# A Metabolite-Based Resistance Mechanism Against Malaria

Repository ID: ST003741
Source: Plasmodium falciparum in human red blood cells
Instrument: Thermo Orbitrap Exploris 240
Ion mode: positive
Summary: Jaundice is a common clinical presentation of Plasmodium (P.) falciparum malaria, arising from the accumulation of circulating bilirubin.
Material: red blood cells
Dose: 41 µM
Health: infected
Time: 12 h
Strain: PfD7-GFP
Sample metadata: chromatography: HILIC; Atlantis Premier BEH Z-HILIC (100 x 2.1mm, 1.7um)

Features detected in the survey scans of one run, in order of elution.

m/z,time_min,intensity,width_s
892.0566,15.58,1.0e5,15
844.2189,15.58,9.2e4,15
800.1029,15.58,7.0e4,20
758.6514,15.58,5.9e4,7
832.3425,15.58,5.1e4,6
143.9587,15.58,4.7e4,23
850.3323,15.58,4.3e4,8
891.2347,15.59,8.0e4,6
847.1632,15.59,7.5e4,11
850.1678,15.59,7.3e4,9
758.8508,15.59,6.4e4,14
850.2231,15.59,6.0e4,12
842.0534,15.61,8.5e4,12
173.0781,15.61,5.5e4,130
895.5817,15.61,5.1e4,8
100.1118,15.62,1.8e5,382
798.9469,15.62,1.0e5,9
721.2871,15.62,9.4e4,8
889.6452,15.62,8.8e4,31
839.4425,15.62,6.5e4,16
759.0508,15.62,4.9e4,6
846.2718,15.62,4.9e4,7
757.0002,15.64,8.3e4,9
889.4696,15.64,5.6e4,7
794.8948,15.64,4.8e4,7
840.2764,15.65,1.2e5,6
798.2103,15.65,1.1e5,8
891.9983,15.65,1.0e5,16
321.6998,15.65,9.5e4,8
845.7187,15.65,6.2e4,23
848.9974,15.65,5.0e4,10
298.1868,15.67,3.0e5,10
757.2007,15.67,2.0e5,11
842.3876,15.67,1.3e5,11
893.9373,15.67,1.2e5,7
838.8311,15.67,1.1e5,11
896.6999,15.67,8.5e4,6
893.8200,15.67,7.9e4,6
885.5223,15.67,7.7e4,6
762.3971,15.67,7.2e4,6
